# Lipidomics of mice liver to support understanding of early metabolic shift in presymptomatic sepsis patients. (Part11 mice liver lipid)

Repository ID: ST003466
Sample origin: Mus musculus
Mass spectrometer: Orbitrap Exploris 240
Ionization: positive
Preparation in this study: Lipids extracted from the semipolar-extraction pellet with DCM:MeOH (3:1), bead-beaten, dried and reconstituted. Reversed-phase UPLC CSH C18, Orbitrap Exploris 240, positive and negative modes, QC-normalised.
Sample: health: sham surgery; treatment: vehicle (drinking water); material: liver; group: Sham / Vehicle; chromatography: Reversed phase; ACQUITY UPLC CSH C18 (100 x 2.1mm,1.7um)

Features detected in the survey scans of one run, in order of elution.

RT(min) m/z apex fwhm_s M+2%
15.40 913.668 9.1e5 5 -
15.40 1443.005 6.5e5 5 45
15.40 1048.834 5.4e5 4 33
15.40 934.786 4.7e5 6 22
15.40 1034.818 4.5e5 5 32
15.40 1020.801 4.3e5 5 29
15.40 949.805 4.3e5 6 -
15.40 764.675 1.7e5 5 -
15.41 878.255 5.8e5 3 -
15.41 970.785 4.2e5 7 -
15.41 984.800 4.1e5 7 -
15.41 1447.961 2.2e5 6 -
15.41 1366.403 2.1e5 3 -
15.42 1128.316 3.9e5 4 105
15.42 908.772 1.8e5 11 -
15.43 1473.976 1.1e6 5 46
15.43 1495.946 2.2e5 5 53
15.45 1451.995 6.0e5 4 41
15.45 795.647 1.7e5 7 -
15.46 816.708 8.6e5 5 25
15.46 790.692 3.1e5 7 29
15.46 846.754 1.7e5 7 -
15.46 845.739 1.5e5 8 -
15.47 1484.449 1.3e6 3 -
15.47 821.663 5.8e5 5 17
15.47 872.770 4.6e5 5 20
15.47 837.637 3.9e5 5 -
15.47 1495.039 2.8e5 5 32
15.47 858.756 2.6e5 5 -
15.47 623.002 1.9e5 3 -
15.52 1231.421 2.4e5 3 75
15.52 1230.420 1.9e5 4 -
15.53 973.726 9.3e5 5 24
15.53 989.699 9.0e5 4 29
15.53 847.678 7.7e5 8 16
15.53 898.783 6.3e5 10 20
15.53 994.787 6.1e5 4 -
15.53 863.653 5.6e5 7 25
15.53 1024.832 4.8e5 4 29
15.53 1015.715 4.5e5 4 34
15.53 996.798 4.4e5 5 -
15.53 999.742 3.9e5 3 26
15.53 884.770 2.7e5 9 -
15.53 1010.816 2.4e5 5 36
15.53 1050.848 2.3e5 3 -
15.54 968.770 1.4e6 4 -
15.54 842.723 1.2e6 9 21
15.58 915.265 1.2e6 4 -
15.58 919.263 2.2e5 4 -
15.58 481.413 2.1e5 4 -
15.58 909.766 1.6e5 9 -
15.59 910.786 1.3e6 5 -
15.60 934.879 1.7e5 7 -
15.60 836.958 1.5e5 11 -
15.61 1102.802 2.5e5 5 -
15.61 782.082 1.7e5 19 -
15.61 1068.349 1.4e5 4 -
15.62 960.802 9.0e5 5 -
15.62 935.784 3.2e5 8 -
15.62 662.833 2.2e5 8 -
15.62 719.534 1.6e5 7 -
15.62 724.041 1.5e5 20 -
15.63 753.061 1.9e5 6 -
15.63 1069.350 1.7e5 5 -
15.63 856.726 1.7e5 5 -
15.63 743.546 1.6e5 5 -
15.63 811.604 1.5e5 7 -
15.64 1203.336 4.5e5 3 63
15.64 985.796 3.8e5 5 -
15.64 203.086 2.9e5 9 -
15.64 1028.860 2.3e5 5 -
15.64 1445.022 2.0e5 5 -
15.64 830.725 1.7e5 3 -
15.64 959.785 1.5e5 6 -
15.64 789.247 1.5e5 7 -
15.64 1014.846 1.4e5 5 -
15.65 1471.037 9.2e5 5 50
15.65 1202.334 2.8e5 5 -
15.65 1475.991 2.8e5 5 62
15.67 740.221 2.2e5 7 -
15.67 1454.012 1.8e5 3 -
15.67 662.497 1.6e5 9 -
15.68 880.718 3.1e5 5 -
15.68 1022.816 1.5e5 4 -
15.69 968.770 1.6e6 4 -
15.69 970.784 1.2e6 6 -
15.69 973.726 7.9e5 4 -
15.69 989.699 7.5e5 4 -
15.69 994.786 7.2e5 5 -
15.69 1024.832 5.9e5 4 -
15.69 999.740 3.9e5 5 -
15.69 1010.815 3.5e5 3 -
15.69 856.739 1.8e5 9 -
15.69 1036.832 1.6e5 3 -
15.70 975.739 6.5e5 5 21
15.70 1015.714 4.4e5 4 -
15.70 740.676 3.6e5 12 -
15.70 1012.830 2.6e5 6 -
15.70 1050.849 2.4e5 4 -
15.70 752.634 1.6e5 3 -
15.71 991.712 7.1e5 5 -
15.71 998.814 3.2e5 5 -
15.71 796.740 2.1e5 11 -
15.71 1023.821 1.7e5 3 -
15.71 745.630 1.5e5 7 -
15.72 952.274 1.4e6 3 -
15.72 1304.443 1.5e5 3 108
15.73 882.755 2.6e5 6 -
15.73 887.710 1.7e5 6 -
15.73 741.679 1.5e5 11 -
15.75 792.707 5.0e5 5 18
15.75 848.768 2.8e5 5 -
15.75 797.663 2.6e5 5 -
15.75 906.754 2.5e5 4 30
15.75 911.713 1.7e5 3 -
15.78 1002.848 1.7e6 4 27
15.78 967.715 1.7e6 4 30
15.78 818.723 1.3e6 5 20
15.78 988.833 8.3e5 5 34
15.78 823.678 6.4e5 5 20
15.78 975.819 5.7e5 4 -
15.78 839.657 3.4e5 5 -
15.78 860.769 2.6e5 6 -
15.78 932.770 2.1e5 5 -
15.79 874.781 6.8e5 9 -
15.79 216.923 2.1e5 40 -
15.79 782.577 1.7e5 7 -
15.80 1052.864 1.6e5 4 -
15.81 996.802 4.4e5 5 -
15.81 1001.760 2.5e5 5 -
15.81 1017.730 2.2e5 5 -
15.81 637.017 1.6e5 4 -
15.82 886.786 1.3e6 6 -
15.82 944.770 1.2e6 5 -
15.82 975.742 5.8e5 5 -
15.82 949.727 5.0e5 4 -
15.82 991.716 4.5e5 4 74
15.82 1026.848 3.7e5 5 -
15.82 986.817 2.6e5 3 -
15.82 1012.833 2.2e5 4 -
15.83 970.786 1.2e6 5 -
15.83 965.700 5.2e5 4 -
15.83 762.558 2.2e5 2 -
15.84 1000.832 4.6e5 5 -
15.85 911.785 5.0e5 6 -
15.85 1278.355 4.0e5 3 -
15.85 754.691 2.7e5 9 -
15.85 694.519 2.1e5 4 -
15.85 426.343 1.8e5 55 -
15.85 779.249 1.6e5 7 -
15.86 989.283 1.4e6 4 -
15.86 304.300 4.6e5 12 -
15.86 473.377 1.8e5 7 -
15.86 660.489 1.8e5 15 -
15.88 937.798 8.1e5 6 -
15.88 959.684 5.8e5 4 51
15.88 868.739 4.8e5 5 -
15.88 897.889 4.4e5 3 -
15.88 227.449 2.7e5 7 -
15.88 774.565 2.7e5 11 -
15.88 798.597 2.6e5 5 -
15.88 778.581 2.5e5 7 -
15.89 966.847 1.1e6 4 31
15.89 986.704 3.9e5 3 -
15.89 687.506 3.5e5 6 -
15.89 623.804 2.6e5 8 -
15.89 750.554 2.4e5 11 -
15.89 956.207 2.2e5 9 -
15.89 520.333 2.0e5 7 -
15.89 224.196 1.9e5 3 -
15.90 910.785 6.0e5 5 -
15.90 482.405 4.6e5 21 -
15.90 726.643 4.2e5 4 -
15.90 727.645 3.2e5 3 -
15.90 452.394 3.0e5 7 -
15.90 496.421 2.8e5 41 -
15.90 808.594 2.8e5 4 -
15.90 382.316 1.7e5 9 -
15.91 683.601 1.7e6 8 13
15.91 980.860 9.9e5 8 -
15.91 908.769 4.4e5 3 -
15.91 558.421 4.1e5 7 -
15.91 934.785 3.0e5 3 -
15.91 344.228 2.2e5 13 -
15.91 778.915 2.0e5 11 -
15.91 681.845 1.7e5 7 -
15.92 203.086 7.2e5 7 -
15.92 961.799 4.0e5 4 -
15.92 701.528 2.7e5 10 -
15.92 495.428 2.6e5 3 -
15.92 720.538 2.2e5 9 -
15.92 521.327 2.1e5 3 -
15.93 283.175 2.4e5 30 -
15.93 470.369 2.0e5 49 -
15.93 609.381 1.5e5 5 -
15.94 972.801 1.2e6 7 -
15.94 752.560 2.8e5 7 -
15.94 1028.864 2.5e5 5 -
15.94 832.739 2.3e5 5 -
15.94 1030.875 2.2e5 3 -
15.94 662.498 2.1e5 4 -
15.94 527.434 1.9e5 7 -
15.94 892.541 1.8e5 10 -
15.94 214.090 1.5e5 13 -
15.95 730.534 1.5e5 10 -
15.95 602.447 1.4e5 10 -
15.96 993.728 3.5e5 7 -
15.96 839.622 2.2e5 4 -
15.98 977.759 3.1e5 5 -
15.98 739.551 1.9e5 5 -
15.99 858.754 1.3e6 4 20
15.99 721.553 1.2e6 9 12
15.99 863.710 7.3e5 5 21
15.99 915.820 3.8e5 5 -
15.99 879.685 3.7e5 4 -
15.99 685.436 1.9e5 11 -
16.00 1026.293 9.6e5 4 -
16.01 884.770 1.2e6 5 -
16.01 889.725 6.6e5 5 22
16.01 905.699 3.9e5 5 29
16.04 969.731 1.6e6 5 32
16.04 768.708 5.6e5 7 -
16.04 910.785 2.7e5 7 -
16.04 1350.372 1.9e5 3 -
16.04 759.899 1.7e5 5 -
16.04 732.545 1.6e5 4 -
16.04 662.833 1.5e5 4 -
16.05 990.848 9.4e5 5 -
16.05 946.721 4.8e5 5 -
16.05 824.770 3.5e5 6 -
16.05 920.707 2.9e5 5 -
16.05 850.782 2.7e5 6 -
16.05 937.798 2.6e5 4 -
16.05 995.740 2.2e5 6 -
16.05 682.180 2.0e5 10 -
16.05 799.679 1.8e5 5 -
16.05 408.368 1.6e5 11 -
16.05 811.103 1.6e5 9 -
16.05 565.354 1.6e5 10 -
16.05 796.739 1.6e5 8 -
16.06 897.662 1.7e5 7 -
16.06 331.248 1.5e5 11 -
16.07 721.581 3.3e5 5 -
16.07 934.786 2.4e5 5 -
16.07 769.711 2.4e5 7 -
16.09 841.669 4.9e5 3 -
16.09 245.100 2.0e5 13 -
16.10 825.694 9.5e5 4 -
16.10 216.923 2.3e5 10 -
16.10 723.534 2.1e5 7 -
16.10 795.727 1.8e5 8 -
16.10 980.779 1.5e5 5 -
16.11 876.798 1.4e6 3 16
16.11 862.786 4.2e5 4 -
16.11 744.652 1.6e5 5 -
16.12 1063.303 1.1e6 3 -
16.14 963.704 6.5e5 5 -
16.14 570.458 4.0e5 10 -
16.15 982.876 1.1e6 8 -
16.15 886.785 8.9e5 5 -
16.15 962.703 6.4e5 5 -
16.15 904.829 4.3e5 4 -
16.15 512.415 4.3e5 5 -
16.15 218.195 3.7e5 3 -
16.15 424.363 3.5e5 5 -
16.15 684.202 2.8e5 7 -
16.16 203.086 1.5e6 4 -
16.16 968.862 1.1e6 6 -
16.16 913.798 9.6e5 5 -
16.16 912.799 6.6e5 5 -
16.16 935.684 5.7e5 5 -
16.16 988.720 5.4e5 3 -
16.16 227.449 5.2e5 5 -
16.16 468.390 4.2e5 40 -
16.16 748.545 3.2e5 6 -
16.16 224.699 3.2e5 3 -
16.16 804.488 3.0e5 9 -
16.16 716.437 2.8e5 7 -
16.17 971.730 1.1e6 5 -
16.17 939.814 9.1e5 6 -
16.17 782.722 6.6e5 9 -
16.17 961.698 4.4e5 5 -
16.17 242.121 3.4e5 184 -
16.17 759.571 3.2e5 5 -
16.17 484.384 3.2e5 32 -
16.19 714.618 4.7e5 4 -
16.20 917.700 4.3e5 3 -
16.20 382.316 2.1e5 2 -
16.21 966.846 1.5e6 5 -
16.21 990.849 9.5e5 5 -
16.21 976.831 8.0e5 5 -
16.21 901.728 6.9e5 4 -
16.21 838.785 3.8e5 5 -
16.21 808.739 2.7e5 6 -
16.21 496.421 2.4e5 44 -
16.21 1424.390 1.8e5 3 -
16.21 963.815 1.8e5 3 -
16.21 245.100 1.6e5 12 -
16.22 969.731 1.4e6 5 -
16.22 975.820 5.5e5 15 -
16.22 995.745 3.5e5 4 -
16.22 1427.392 2.2e5 3 -
16.22 787.677 2.0e5 6 -
16.23 705.583 4.1e5 12 -
16.23 1031.882 2.3e5 3 -
16.23 709.516 1.7e5 11 -
16.24 1100.812 1.1e6 4 -
16.24 1100.312 4.8e5 3 -
16.24 979.774 3.6e5 5 -
16.24 528.411 1.7e5 11 -
16.24 243.942 1.4e5 11 -
16.25 937.288 2.4e5 4 -
16.25 839.710 2.3e5 5 -
16.25 889.802 1.8e5 6 -
16.25 788.682 1.5e5 5 -
16.26 860.770 1.4e6 5 24
16.26 865.726 7.7e5 5 21
16.26 881.699 4.5e5 5 21
16.27 722.583 1.8e5 11 -
16.28 216.923 2.4e5 13 -
16.28 706.586 2.1e5 11 -
16.30 886.786 1.6e6 5 -
16.30 951.820 1.4e6 7 -
16.30 955.772 1.1e6 6 21
16.30 1006.879 8.7e5 6 30
16.30 891.741 8.5e5 5 21
16.30 972.751 5.3e5 6 -
16.30 907.716 5.3e5 5 25
16.30 992.863 3.8e5 11 40
16.31 969.865 2.4e5 6 -
16.31 933.731 1.8e5 5 -
16.31 932.765 1.7e5 9 -
16.32 912.801 6.6e5 5 -
16.32 917.757 3.3e5 5 -
16.32 685.436 1.8e5 11 -
16.33 981.789 1.5e5 9 -
16.34 600.468 1.5e5 11 -
16.35 1137.321 3.7e5 3 -
16.35 849.723 3.3e5 3 -
16.35 902.741 2.1e5 3 -
16.35 724.042 1.6e5 10 -
16.36 828.792 1.3e6 4 -
16.36 833.747 6.8e5 5 -
16.36 884.854 6.6e5 4 -
16.36 870.831 5.2e5 3 -
16.36 856.819 5.1e5 4 -
16.36 855.814 4.6e5 4 -
16.36 913.892 2.4e5 3 -
16.36 899.875 2.1e5 4 -
16.36 839.625 1.7e5 7 -
16.36 817.669 1.7e5 4 -
16.36 721.207 1.6e5 5 -
16.36 760.463 1.6e5 11 -
16.36 731.536 1.5e5 7 -
16.37 827.710 4.5e5 3 -
16.37 801.694 4.0e5 5 -
16.37 879.820 3.6e5 8 -
16.37 975.297 2.9e5 3 -
16.37 720.874 2.5e5 3 -
16.37 843.683 1.9e5 3 -
16.37 214.090 1.4e5 11 -
16.38 708.512 3.1e5 32 -
16.40 869.699 1.6e6 5 26
16.40 822.755 1.2e6 6 -
16.40 852.799 5.9e5 5 -
16.40 556.442 2.8e5 32 -
16.40 274.274 2.4e5 30 -
16.40 817.609 2.3e5 3 -
16.41 796.739 1.1e6 6 -
16.41 915.815 7.9e5 6 -
16.41 700.595 4.9e5 10 -
16.41 681.484 1.8e5 48 -
16.41 551.346 1.7e5 6 -
16.42 203.086 1.1e6 4 -
16.42 964.716 6.8e5 5 -
16.42 937.699 5.0e5 6 -
16.42 938.702 4.8e5 5 -
16.42 888.801 4.1e5 5 -
16.42 614.483 4.0e5 5 -
16.42 710.395 3.5e5 7 -
16.42 764.571 2.6e5 6 -
16.42 662.833 2.5e5 7 -
16.42 759.568 2.5e5 10 -
16.42 238.100 2.4e5 5 -
16.42 388.254 2.2e5 28 -
16.42 701.523 2.2e5 7 -
16.42 332.331 1.8e5 17 -
16.43 973.744 5.8e5 4 -
16.43 914.816 5.2e5 4 -
16.43 963.711 4.2e5 4 -
16.43 723.535 3.8e5 24 -
16.43 558.422 3.4e5 6 -
16.43 848.516 3.3e5 7 -
16.43 227.452 2.7e5 4 -
16.43 452.395 2.6e5 35 -
16.43 514.395 2.6e5 5 -
16.43 278.893 2.5e5 107 -
16.43 350.254 2.2e5 7 -
16.43 394.353 2.2e5 11 -
16.43 220.935 2.1e5 91 -
